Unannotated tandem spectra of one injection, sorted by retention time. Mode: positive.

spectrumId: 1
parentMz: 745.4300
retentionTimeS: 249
mz_array: [145.079, 182.099, 183.101, 184.115, 209.115, 211.131, 223.132, 225.149, 234.097, 251.128, 253.145, 254.146, 384.245, 432.247, 434.263, 563.345, 565.360, 566.365]
intensity_array: [10, 100, 17, 13, 10, 10, 14, 17, 18, 24, 37, 10, 18, 20, 12, 11, 22, 10]

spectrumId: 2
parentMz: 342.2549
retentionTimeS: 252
mz_array: [74.031, 81.042, 83.058, 84.017, 93.043, 95.059, 102.029, 103.033, 107.061, 109.077, 120.042, 121.045, 121.077, 135.094, 149.112, 205.178, 278.235, 324.243]
intensity_array: [36, 6, 6, 6, 6, 9, 65, 4, 6, 11, 100, 4, 7, 8, 7, 4, 6, 10]

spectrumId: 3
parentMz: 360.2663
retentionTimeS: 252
mz_array: [74.031, 81.042, 83.058, 84.017, 95.059, 102.030, 107.061, 109.076, 120.042, 121.045, 121.078, 123.094, 135.095, 149.112, 278.236, 324.243]
intensity_array: [29, 4, 3, 5, 5, 57, 4, 5, 100, 6, 4, 4, 6, 5, 5, 9]

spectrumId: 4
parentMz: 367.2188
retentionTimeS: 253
mz_array: [91.028, 105.045, 117.046, 129.047, 131.063, 133.042, 141.048, 143.064, 145.080, 155.065, 157.080, 167.066, 169.082, 171.097, 181.083, 183.099, 195.100, 209.116]
intensity_array: [55, 75, 56, 95, 100, 35, 48, 79, 54, 79, 58, 70, 72, 46, 65, 45, 46, 38]

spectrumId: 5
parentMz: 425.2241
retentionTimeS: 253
mz_array: [131.064, 149.036, 168.997, 187.009, 196.995, 205.021, 217.104, 225.065, 246.108, 259.081, 259.114, 260.085, 313.165, 319.111, 389.203, 407.212, 408.217, 425.224]
intensity_array: [1, 1, 1, 1, 1, 1, 1, 1, 2, 12, 1, 2, 1, 1, 1, 6, 2, 100]

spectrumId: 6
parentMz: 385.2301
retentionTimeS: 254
mz_array: [91.027, 117.046, 119.062, 129.047, 131.063, 141.048, 143.064, 145.044, 145.080, 155.065, 157.081, 167.066, 169.082, 171.097, 181.083, 195.100, 207.100, 213.148]
intensity_array: [28, 77, 25, 86, 100, 28, 44, 28, 37, 56, 55, 55, 48, 35, 35, 25, 32, 28]

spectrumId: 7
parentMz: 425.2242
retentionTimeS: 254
mz_array: [117.046, 149.037, 168.998, 187.009, 196.996, 205.022, 225.064, 245.102, 246.109, 259.081, 259.117, 260.085, 313.167, 319.110, 389.202, 407.213, 408.216, 425.224]
intensity_array: [1, 1, 1, 1, 1, 1, 1, 1, 2, 14, 1, 2, 2, 1, 1, 6, 2, 100]

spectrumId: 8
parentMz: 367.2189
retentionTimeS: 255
mz_array: [91.028, 105.045, 117.046, 129.047, 131.063, 133.042, 141.048, 143.063, 145.080, 155.065, 157.081, 167.066, 169.081, 171.097, 181.082, 183.098, 195.099, 209.116]
intensity_array: [56, 78, 65, 82, 100, 36, 53, 71, 60, 89, 56, 84, 63, 45, 57, 44, 39, 34]

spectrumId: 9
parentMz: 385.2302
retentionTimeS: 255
mz_array: [91.028, 117.046, 119.062, 129.047, 131.063, 141.048, 143.064, 145.044, 145.080, 155.065, 157.081, 167.066, 169.082, 171.097, 181.082, 195.099, 207.100, 213.148]
intensity_array: [23, 74, 26, 89, 100, 27, 46, 23, 33, 48, 52, 54, 47, 29, 36, 24, 33, 24]

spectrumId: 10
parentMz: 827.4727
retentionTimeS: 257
mz_array: [182.099, 183.101, 223.133, 234.098, 251.130, 252.130, 253.146, 342.254, 358.250, 382.231, 407.213, 425.223, 426.230, 432.248, 433.251, 449.276, 563.347, 564.353]
intensity_array: [41, 10, 14, 16, 51, 11, 13, 44, 22, 14, 21, 100, 28, 41, 9, 15, 32, 16]

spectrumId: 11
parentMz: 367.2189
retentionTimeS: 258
mz_array: [91.028, 105.045, 117.046, 129.047, 131.063, 141.048, 143.064, 145.080, 154.057, 155.065, 157.080, 167.066, 169.082, 181.083, 183.098, 193.084, 195.099, 221.081]
intensity_array: [47, 64, 43, 67, 66, 41, 50, 46, 62, 100, 43, 77, 64, 60, 40, 81, 42, 56]

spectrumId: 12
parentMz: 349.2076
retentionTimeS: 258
mz_array: [129.046, 131.062, 141.048, 143.064, 153.049, 155.065, 157.081, 167.066, 168.072, 169.082, 179.067, 181.082, 183.099, 193.084, 195.098, 207.100, 209.116, 349.207]
intensity_array: [77, 49, 53, 50, 35, 100, 46, 97, 37, 93, 35, 80, 47, 41, 51, 38, 44, 34]

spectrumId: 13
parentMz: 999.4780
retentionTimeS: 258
mz_array: [407.213, 408.217, 409.219, 511.227, 512.231]
intensity_array: [100, 24, 4, 27, 8]

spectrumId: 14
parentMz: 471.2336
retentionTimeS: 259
mz_array: [129.047, 131.062, 143.064, 155.065, 157.081, 167.067, 169.081, 181.083, 183.099, 193.083, 195.099, 207.100, 209.115, 221.080, 237.149, 238.156, 239.092, 349.207]
intensity_array: [56, 41, 47, 100, 39, 93, 75, 72, 44, 93, 69, 42, 49, 85, 41, 46, 65, 60]

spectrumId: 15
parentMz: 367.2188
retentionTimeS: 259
mz_array: [91.028, 105.045, 117.046, 129.047, 131.063, 141.048, 143.064, 145.080, 154.057, 155.065, 157.080, 167.066, 169.082, 181.083, 183.098, 193.084, 195.100, 221.080]
intensity_array: [60, 75, 54, 73, 70, 52, 52, 46, 55, 100, 49, 78, 69, 70, 41, 82, 44, 52]

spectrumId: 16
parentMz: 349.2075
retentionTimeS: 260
mz_array: [105.044, 128.039, 129.047, 131.063, 141.047, 143.064, 153.049, 155.065, 157.080, 167.066, 168.073, 169.081, 179.068, 181.082, 183.098, 195.099, 207.102, 209.115]
intensity_array: [49, 35, 97, 40, 54, 48, 59, 100, 55, 86, 37, 79, 37, 77, 51, 69, 51, 63]

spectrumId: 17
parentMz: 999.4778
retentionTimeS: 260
mz_array: [407.213, 408.216, 409.219, 511.227, 512.228]
intensity_array: [100, 23, 4, 21, 7]

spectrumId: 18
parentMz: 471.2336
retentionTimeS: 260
mz_array: [117.046, 129.046, 131.063, 155.065, 157.080, 167.067, 168.071, 169.081, 179.066, 181.083, 183.098, 193.084, 195.098, 209.115, 221.081, 238.154, 239.091, 349.206]
intensity_array: [37, 42, 50, 100, 44, 52, 36, 53, 43, 70, 36, 95, 80, 58, 71, 37, 62, 53]

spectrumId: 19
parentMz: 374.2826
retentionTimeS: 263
mz_array: [74.032, 81.044, 83.058, 84.016, 84.053, 95.060, 102.029, 103.033, 111.067, 120.042, 121.045, 121.078, 129.080, 135.093, 149.111, 186.095, 292.254, 338.260]
intensity_array: [25, 4, 5, 3, 23, 7, 53, 5, 5, 100, 7, 7, 10, 5, 5, 6, 5, 9]

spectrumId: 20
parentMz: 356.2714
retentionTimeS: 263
mz_array: [74.031, 95.058, 102.030, 106.024, 109.075, 117.045, 119.062, 120.042, 121.079, 128.120, 129.080, 135.093, 145.080, 154.101, 278.239, 289.123, 338.259, 354.148]
intensity_array: [38, 17, 71, 33, 9, 9, 11, 100, 14, 8, 12, 15, 27, 9, 9, 11, 16, 18]

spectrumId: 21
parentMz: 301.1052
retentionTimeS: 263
mz_array: [81.042, 84.053, 85.056, 94.038, 95.059, 98.958, 103.015, 111.067, 129.079, 130.063, 130.977, 133.041, 148.993, 154.990, 161.076, 179.088, 186.093, 299.249]
intensity_array: [4, 100, 8, 4, 7, 15, 4, 6, 18, 4, 5, 8, 5, 5, 4, 11, 9, 4]

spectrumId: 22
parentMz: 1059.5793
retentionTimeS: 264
mz_array: [212.222, 227.087, 279.086, 296.114, 314.124, 469.334, 782.468, 1007.520, 1023.559, 1024.548, 1025.529, 1026.534, 1027.534, 1041.567, 1042.555, 1043.557, 1044.563, 1059.579]
intensity_array: [9, 12, 6, 6, 7, 6, 8, 9, 15, 24, 44, 22, 7, 26, 72, 39, 12, 100]

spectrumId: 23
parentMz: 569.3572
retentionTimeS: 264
mz_array: [136.090, 143.064, 145.080, 168.082, 169.083, 182.099, 183.101, 197.116, 211.133, 221.117, 225.148, 234.097, 239.128, 240.130, 246.098, 253.145, 420.246, 437.274]
intensity_array: [19, 15, 18, 34, 21, 100, 19, 28, 31, 16, 18, 40, 57, 15, 17, 25, 16, 21]

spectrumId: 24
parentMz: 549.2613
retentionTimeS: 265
mz_array: [182.099, 234.098, 239.129, 518.244, 518.741, 526.755, 527.249, 527.749, 531.251, 534.256, 534.756, 535.263, 535.765, 540.255, 540.755, 541.257, 547.360, 549.261]
intensity_array: [3, 3, 2, 5, 3, 2, 10, 6, 3, 4, 3, 6, 5, 16, 13, 6, 3, 100]

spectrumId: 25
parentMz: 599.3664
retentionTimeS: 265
mz_array: [84.053, 129.080, 182.099, 186.095, 283.092, 299.247, 300.251, 301.104, 301.254, 375.145, 581.355, 599.365]
intensity_array: [11, 8, 6, 4, 4, 100, 24, 5, 3, 4, 3, 24]

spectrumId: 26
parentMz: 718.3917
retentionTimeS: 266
mz_array: [86.069, 102.029, 115.062, 136.054, 198.108, 226.104, 226.201, 231.083, 249.146, 297.145, 302.125, 328.238, 356.235, 389.175, 540.770, 541.270, 549.259, 718.390]
intensity_array: [20, 36, 81, 77, 19, 100, 37, 18, 15, 13, 13, 32, 55, 15, 20, 14, 15, 31]

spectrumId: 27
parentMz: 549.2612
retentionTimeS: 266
mz_array: [136.053, 182.099, 234.097, 518.246, 518.740, 526.261, 527.247, 527.747, 531.741, 534.255, 534.755, 535.261, 535.766, 540.254, 540.756, 541.253, 547.357, 549.260]
intensity_array: [3, 5, 4, 6, 4, 3, 10, 7, 3, 4, 3, 8, 4, 18, 16, 7, 6, 100]

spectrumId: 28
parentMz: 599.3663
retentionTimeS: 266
mz_array: [84.053, 129.079, 182.099, 186.095, 203.122, 283.094, 299.247, 300.250, 301.104, 375.144, 581.355, 582.341, 599.365]
intensity_array: [17, 14, 6, 7, 5, 5, 100, 24, 4, 3, 5, 3, 28]

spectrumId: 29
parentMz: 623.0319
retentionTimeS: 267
mz_array: [269.925, 289.932, 291.927, 331.945, 351.951, 353.947, 373.959, 393.964, 413.971, 415.966, 455.984, 457.979, 475.990, 477.986, 540.004, 541.005, 558.015, 623.031]
intensity_array: [5, 8, 4, 13, 9, 5, 4, 24, 16, 13, 19, 6, 22, 38, 100, 9, 31, 88]

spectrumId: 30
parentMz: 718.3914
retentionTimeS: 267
mz_array: [70.036, 84.019, 86.069, 102.030, 115.062, 136.053, 198.106, 226.103, 226.201, 227.106, 231.083, 249.145, 328.238, 356.235, 389.174, 540.770, 549.260, 718.395]
intensity_array: [28, 14, 20, 40, 89, 85, 18, 100, 34, 13, 20, 22, 25, 50, 14, 25, 14, 27]

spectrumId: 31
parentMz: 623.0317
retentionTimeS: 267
mz_array: [269.925, 289.932, 291.927, 331.944, 351.951, 373.957, 393.964, 395.960, 413.970, 415.966, 455.983, 457.980, 475.989, 477.985, 540.004, 541.008, 558.014, 623.031]
intensity_array: [5, 7, 4, 13, 9, 5, 24, 5, 14, 14, 20, 7, 22, 36, 100, 9, 32, 93]

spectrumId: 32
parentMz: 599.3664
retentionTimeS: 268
mz_array: [84.053, 129.079, 182.099, 186.095, 203.122, 204.083, 288.147, 299.247, 300.250, 301.106, 330.158, 380.212, 381.215, 414.188, 422.223, 511.273, 585.330, 599.365]
intensity_array: [19, 13, 13, 10, 5, 6, 12, 100, 23, 6, 10, 45, 5, 6, 6, 25, 5, 30]

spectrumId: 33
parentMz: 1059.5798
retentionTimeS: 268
mz_array: [212.221, 227.087, 296.115, 314.125, 603.340, 604.340, 619.305, 782.473, 1007.512, 1023.564, 1024.555, 1025.531, 1026.528, 1041.564, 1042.553, 1043.556, 1044.565, 1059.578]
intensity_array: [12, 17, 12, 14, 31, 13, 11, 13, 12, 17, 27, 40, 21, 30, 77, 45, 14, 100]

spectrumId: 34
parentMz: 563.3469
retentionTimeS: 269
mz_array: [131.063, 136.090, 143.064, 145.080, 157.081, 164.087, 171.098, 174.072, 181.083, 182.099, 183.101, 209.117, 223.133, 233.117, 234.098, 251.130, 252.131, 432.249]
intensity_array: [13, 19, 19, 22, 16, 13, 13, 13, 19, 100, 17, 29, 40, 13, 18, 49, 15, 26]

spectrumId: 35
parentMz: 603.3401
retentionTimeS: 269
mz_array: [182.099, 204.083, 251.129, 280.073, 288.146, 328.113, 330.158, 346.125, 378.233, 380.212, 381.216, 396.179, 414.189, 422.223, 511.275, 512.278, 585.327, 603.340]
intensity_array: [14, 8, 8, 7, 19, 8, 15, 6, 6, 75, 20, 6, 12, 10, 36, 13, 9, 100]

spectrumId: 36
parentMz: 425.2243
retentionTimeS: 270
mz_array: [130.979, 148.991, 163.052, 167.002, 205.065, 217.106, 231.121, 259.081, 259.117, 260.084, 285.230, 300.157, 301.167, 313.167, 314.175, 407.214, 423.209, 425.224]
intensity_array: [3, 1, 1, 1, 2, 2, 2, 17, 3, 3, 3, 2, 2, 3, 2, 2, 1, 100]

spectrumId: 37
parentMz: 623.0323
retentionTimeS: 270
mz_array: [269.924, 289.932, 290.915, 331.945, 351.951, 353.947, 373.958, 393.964, 413.970, 415.966, 455.983, 457.980, 475.990, 477.985, 540.004, 541.007, 558.015, 623.032]
intensity_array: [5, 8, 5, 12, 9, 5, 5, 22, 17, 14, 21, 6, 22, 39, 100, 10, 35, 91]

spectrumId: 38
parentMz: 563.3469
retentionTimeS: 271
mz_array: [136.090, 143.064, 145.080, 155.065, 157.081, 164.088, 171.098, 182.099, 183.101, 209.116, 211.132, 223.132, 225.148, 234.097, 235.132, 251.129, 253.145, 432.247]
intensity_array: [19, 16, 20, 11, 16, 15, 11, 100, 20, 21, 15, 22, 19, 20, 12, 31, 35, 13]

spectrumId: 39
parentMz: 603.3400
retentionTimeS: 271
mz_array: [182.099, 204.083, 253.145, 288.145, 290.160, 330.128, 380.212, 381.216, 382.228, 383.231, 398.193, 416.204, 424.239, 425.244, 511.274, 512.279, 587.345, 603.339]
intensity_array: [15, 10, 6, 10, 6, 7, 29, 9, 100, 23, 8, 7, 23, 6, 16, 6, 16, 39]

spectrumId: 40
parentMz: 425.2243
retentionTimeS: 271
mz_array: [130.979, 148.990, 167.003, 205.067, 217.103, 231.121, 245.136, 259.081, 259.115, 260.084, 285.230, 300.158, 301.163, 313.165, 314.171, 407.213, 423.207, 425.224]
intensity_array: [4, 3, 2, 2, 2, 2, 1, 21, 2, 3, 8, 2, 2, 5, 3, 2, 2, 100]

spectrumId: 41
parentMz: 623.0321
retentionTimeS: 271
mz_array: [269.924, 289.932, 290.916, 291.927, 331.945, 351.951, 353.947, 393.964, 413.970, 415.966, 455.983, 457.979, 475.989, 477.985, 540.004, 541.006, 558.015, 623.031]
intensity_array: [5, 7, 5, 5, 13, 9, 5, 25, 14, 13, 20, 6, 23, 37, 100, 9, 32, 90]

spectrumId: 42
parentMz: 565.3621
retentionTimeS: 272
mz_array: [119.062, 136.090, 145.080, 157.081, 164.087, 169.082, 182.099, 183.101, 209.115, 211.131, 225.148, 234.097, 235.133, 253.145, 254.147, 270.173, 451.291, 565.362]
intensity_array: [11, 19, 15, 18, 11, 12, 100, 24, 12, 19, 28, 18, 17, 56, 13, 12, 14, 12]

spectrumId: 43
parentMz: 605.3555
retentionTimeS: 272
mz_array: [182.099, 204.084, 253.144, 290.161, 330.128, 380.212, 380.248, 382.228, 383.231, 398.194, 416.204, 424.240, 425.246, 513.290, 587.343, 588.346, 603.337, 605.355]
intensity_array: [4, 4, 3, 4, 4, 4, 6, 56, 15, 4, 3, 12, 4, 3, 9, 4, 5, 100]

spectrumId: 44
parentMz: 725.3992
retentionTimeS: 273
mz_array: [70.036, 86.069, 102.029, 115.063, 136.054, 198.107, 226.104, 231.083, 240.218, 249.147, 342.255, 370.251, 371.254, 389.176, 437.188, 540.769, 541.268, 725.397]
intensity_array: [22, 16, 34, 75, 68, 22, 100, 17, 27, 20, 31, 52, 14, 20, 39, 20, 14, 30]

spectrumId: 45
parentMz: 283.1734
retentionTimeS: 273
mz_array: [91.027, 94.039, 105.045, 108.056, 109.064, 117.046, 119.062, 121.041, 131.062, 136.090, 143.063, 145.080, 157.080, 164.087, 169.082, 182.099, 183.101, 211.094]
intensity_array: [23, 20, 19, 26, 17, 20, 42, 24, 19, 70, 22, 28, 22, 35, 17, 100, 21, 17]

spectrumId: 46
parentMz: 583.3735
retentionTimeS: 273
mz_array: [119.062, 136.090, 145.080, 157.081, 164.087, 169.082, 182.099, 183.101, 209.116, 211.132, 225.148, 234.098, 235.133, 253.145, 254.148, 270.173, 384.246, 451.290]
intensity_array: [8, 18, 10, 15, 11, 10, 100, 22, 8, 19, 26, 11, 14, 50, 13, 10, 9, 8]

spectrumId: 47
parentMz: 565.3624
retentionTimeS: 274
mz_array: [136.090, 143.064, 145.080, 155.065, 157.081, 164.087, 169.081, 182.099, 183.101, 209.116, 211.132, 225.148, 234.098, 235.133, 253.145, 254.148, 270.173, 451.291]
intensity_array: [18, 14, 15, 11, 17, 12, 13, 100, 23, 13, 20, 28, 17, 17, 56, 14, 12, 14]

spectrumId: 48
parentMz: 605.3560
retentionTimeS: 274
mz_array: [182.099, 204.083, 288.146, 290.160, 330.129, 380.213, 380.247, 382.228, 383.232, 416.205, 424.240, 425.242, 511.273, 513.290, 587.344, 588.349, 603.339, 605.355]
intensity_array: [5, 5, 3, 5, 4, 10, 6, 62, 16, 3, 8, 3, 4, 3, 9, 4, 13, 100]

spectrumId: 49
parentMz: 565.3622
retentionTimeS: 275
mz_array: [131.063, 136.090, 143.064, 145.080, 155.065, 157.081, 164.087, 169.082, 182.099, 183.101, 209.117, 211.131, 223.132, 225.148, 234.098, 251.129, 253.145, 432.248]
intensity_array: [15, 20, 16, 20, 13, 22, 13, 14, 100, 25, 22, 19, 20, 22, 18, 25, 41, 13]

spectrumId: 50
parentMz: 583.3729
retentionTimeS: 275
mz_array: [119.061, 136.090, 143.064, 145.079, 157.081, 164.087, 171.097, 182.099, 183.101, 209.116, 211.131, 223.132, 225.149, 234.098, 235.133, 251.129, 253.145, 432.247]
intensity_array: [8, 16, 10, 11, 13, 12, 11, 100, 18, 15, 11, 24, 15, 9, 8, 25, 25, 10]

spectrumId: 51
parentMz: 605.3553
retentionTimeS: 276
mz_array: [204.083, 288.145, 290.164, 330.157, 375.189, 378.236, 380.212, 381.215, 382.227, 383.233, 422.224, 424.240, 511.276, 513.290, 585.326, 587.346, 603.339, 605.355]
intensity_array: [11, 11, 5, 4, 4, 5, 47, 10, 61, 16, 5, 10, 18, 6, 8, 7, 53, 100]

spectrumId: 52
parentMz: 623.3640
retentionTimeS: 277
mz_array: [85.001, 97.003, 127.016, 145.028, 289.932, 299.247, 300.250, 331.944, 351.951, 393.964, 413.971, 415.966, 455.982, 475.989, 477.985, 540.004, 541.007, 558.014]
intensity_array: [8, 7, 13, 12, 7, 44, 10, 12, 7, 23, 13, 14, 19, 21, 38, 100, 9, 32]

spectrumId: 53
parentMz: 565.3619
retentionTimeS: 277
mz_array: [105.045, 136.090, 143.063, 145.080, 157.080, 159.096, 164.087, 169.082, 182.099, 183.100, 209.115, 211.132, 225.148, 234.097, 235.133, 251.129, 253.145, 254.147]
intensity_array: [14, 19, 19, 24, 24, 14, 14, 20, 100, 27, 14, 30, 28, 21, 19, 16, 55, 16]

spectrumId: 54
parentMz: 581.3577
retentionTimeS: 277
mz_array: [131.063, 136.090, 145.080, 157.081, 164.087, 182.099, 183.100, 209.116, 211.131, 225.148, 234.097, 235.133, 253.145, 270.173, 441.307, 451.290, 485.298, 486.302]
intensity_array: [9, 15, 9, 12, 9, 88, 17, 8, 16, 18, 10, 12, 41, 9, 10, 8, 100, 32]

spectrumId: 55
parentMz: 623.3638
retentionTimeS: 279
mz_array: [269.925, 287.936, 289.932, 299.248, 331.945, 351.952, 353.947, 373.957, 393.964, 413.971, 415.966, 455.983, 457.978, 475.989, 477.985, 540.004, 541.008, 558.015]
intensity_array: [5, 5, 7, 7, 12, 8, 5, 5, 22, 15, 13, 22, 5, 23, 38, 100, 10, 33]

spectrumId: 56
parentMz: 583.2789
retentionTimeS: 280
mz_array: [182.100, 253.146, 441.306, 442.309, 485.298, 486.302, 487.304]
intensity_array: [11, 4, 9, 4, 100, 44, 6]

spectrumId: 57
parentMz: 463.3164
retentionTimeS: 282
mz_array: [93.043, 95.059, 105.044, 119.062, 131.063, 133.079, 143.064, 145.080, 147.095, 157.080, 159.097, 169.082, 171.097, 173.113, 183.098, 185.114, 197.115, 199.131]
intensity_array: [40, 41, 58, 51, 53, 61, 58, 100, 49, 44, 63, 41, 72, 40, 77, 79, 50, 44]

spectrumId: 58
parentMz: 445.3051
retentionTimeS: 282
mz_array: [105.044, 107.061, 119.062, 131.063, 133.077, 143.064, 145.079, 155.066, 157.082, 159.096, 169.082, 171.098, 183.098, 185.114, 195.098, 197.116, 209.115, 445.302]
intensity_array: [69, 39, 38, 68, 59, 61, 100, 38, 56, 58, 52, 59, 77, 44, 41, 53, 38, 49]

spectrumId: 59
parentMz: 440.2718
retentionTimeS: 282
mz_array: [154.989, 268.250, 269.255, 299.247, 300.251]
intensity_array: [4, 17, 4, 100, 22]

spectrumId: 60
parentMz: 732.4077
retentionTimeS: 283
mz_array: [70.036, 86.069, 102.029, 115.062, 136.054, 198.107, 226.104, 231.082, 249.146, 254.234, 356.271, 384.267, 389.176, 540.769, 541.270, 723.400, 723.900, 732.406]
intensity_array: [19, 18, 42, 79, 79, 22, 100, 19, 14, 35, 30, 53, 17, 22, 16, 13, 19, 40]

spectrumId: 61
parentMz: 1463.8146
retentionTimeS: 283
mz_array: [440.269, 966.463, 967.467, 968.463, 1080.549, 1463.813]
intensity_array: [1, 4, 2, 1, 1, 100]

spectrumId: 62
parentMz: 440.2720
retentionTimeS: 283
mz_array: [95.059, 98.958, 154.989, 268.251, 299.247, 300.251]
intensity_array: [5, 3, 5, 15, 100, 20]

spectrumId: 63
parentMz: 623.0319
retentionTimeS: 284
mz_array: [287.936, 289.932, 290.916, 331.945, 351.952, 353.947, 373.957, 393.963, 413.970, 415.967, 455.983, 457.978, 475.990, 477.985, 540.004, 541.006, 558.014, 623.031]
intensity_array: [4, 7, 4, 13, 8, 4, 4, 22, 14, 14, 19, 6, 22, 37, 100, 10, 33, 91]

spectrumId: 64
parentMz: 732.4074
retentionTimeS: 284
mz_array: [70.036, 84.017, 86.069, 102.030, 115.062, 136.053, 198.107, 226.103, 227.106, 231.083, 249.145, 254.234, 356.272, 384.267, 389.175, 540.769, 541.269, 732.409]
intensity_array: [22, 16, 17, 41, 81, 79, 21, 100, 14, 18, 18, 31, 27, 52, 18, 16, 15, 33]

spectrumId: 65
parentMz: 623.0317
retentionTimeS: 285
mz_array: [125.968, 269.924, 287.936, 289.932, 331.944, 351.952, 353.948, 393.964, 413.970, 415.967, 455.983, 457.980, 475.990, 477.985, 540.004, 541.007, 558.015, 623.031]
intensity_array: [5, 5, 5, 8, 13, 9, 5, 26, 14, 14, 21, 6, 22, 39, 100, 11, 33, 95]

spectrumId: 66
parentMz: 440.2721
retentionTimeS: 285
mz_array: [70.036, 81.042, 95.059, 105.046, 109.078, 129.080, 131.062, 145.079, 209.119, 211.129, 229.140, 243.219, 268.251, 269.259, 299.247, 300.250, 437.189, 438.190]
intensity_array: [6, 6, 5, 5, 7, 5, 4, 5, 4, 5, 4, 4, 18, 4, 100, 27, 6, 7]

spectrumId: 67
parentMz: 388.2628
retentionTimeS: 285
mz_array: [81.043, 83.058, 84.017, 95.059, 97.073, 102.030, 109.078, 120.056, 121.078, 130.028, 131.029, 135.095, 148.039, 149.042, 149.111, 166.069, 297.162, 315.176]
intensity_array: [3, 5, 49, 7, 7, 33, 4, 16, 7, 100, 6, 10, 66, 4, 6, 7, 3, 5]

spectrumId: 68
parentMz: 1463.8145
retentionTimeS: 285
mz_array: [226.103, 389.176, 741.350, 948.452, 949.442, 950.438, 952.438, 966.463, 967.465, 968.469, 1080.540, 1081.562, 1436.820, 1445.792, 1446.791, 1447.800, 1461.797, 1463.813]
intensity_array: [2, 2, 1, 3, 2, 1, 3, 13, 7, 3, 4, 2, 2, 3, 4, 2, 2, 100]

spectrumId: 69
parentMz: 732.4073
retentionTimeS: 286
mz_array: [70.036, 84.017, 86.069, 102.030, 115.062, 136.054, 198.106, 226.103, 231.084, 249.146, 254.235, 302.124, 356.271, 384.267, 389.175, 540.767, 644.011, 732.407]
intensity_array: [19, 12, 13, 35, 80, 77, 23, 100, 15, 15, 30, 14, 25, 40, 16, 16, 13, 24]

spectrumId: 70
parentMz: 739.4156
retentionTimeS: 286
mz_array: [70.036, 102.030, 115.062, 136.053, 198.107, 226.103, 227.106, 231.082, 249.146, 268.251, 370.287, 389.175, 398.283, 540.768, 541.270, 730.407, 730.910, 739.414]
intensity_array: [14, 37, 79, 72, 22, 100, 13, 20, 15, 26, 27, 21, 55, 24, 18, 15, 17, 43]

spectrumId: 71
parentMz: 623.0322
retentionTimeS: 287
mz_array: [287.936, 289.932, 331.944, 351.950, 353.947, 373.956, 393.963, 395.961, 413.971, 415.965, 455.982, 457.979, 475.990, 477.985, 540.004, 541.007, 558.015, 623.032]
intensity_array: [5, 7, 12, 8, 5, 5, 24, 5, 15, 15, 18, 7, 22, 40, 100, 10, 33, 92]

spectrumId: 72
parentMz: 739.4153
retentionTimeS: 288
mz_array: [70.036, 86.069, 102.030, 115.063, 136.053, 198.107, 226.103, 231.082, 249.147, 268.251, 370.288, 389.175, 398.283, 399.286, 540.768, 541.271, 730.909, 739.414]
intensity_array: [20, 15, 41, 81, 78, 22, 100, 20, 16, 34, 28, 18, 57, 15, 25, 18, 21, 44]

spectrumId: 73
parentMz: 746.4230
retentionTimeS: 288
mz_array: [70.036, 102.029, 115.063, 136.054, 198.107, 226.104, 227.107, 231.083, 254.234, 356.272, 384.267, 385.271, 389.174, 554.785, 555.285, 737.417, 737.914, 746.422]
intensity_array: [14, 33, 58, 37, 25, 100, 14, 20, 27, 25, 47, 12, 19, 34, 24, 13, 14, 32]

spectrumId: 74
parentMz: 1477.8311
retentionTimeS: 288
mz_array: [966.463, 967.468, 968.471, 1080.538, 1459.821, 1460.807, 1463.808, 1477.829]
intensity_array: [4, 2, 1, 1, 1, 1, 1, 100]

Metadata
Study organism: Skin microbe isolates
Mass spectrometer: impact HD
Study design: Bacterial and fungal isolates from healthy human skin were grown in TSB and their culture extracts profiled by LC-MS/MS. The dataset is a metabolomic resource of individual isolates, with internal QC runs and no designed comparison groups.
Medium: TSB
Extract: SPE HLB, 100% MeOH elution
Setting: human skin isolate
Material: culture extract of skin isolate
Project: Human Skin Microbiome Isolates
Repository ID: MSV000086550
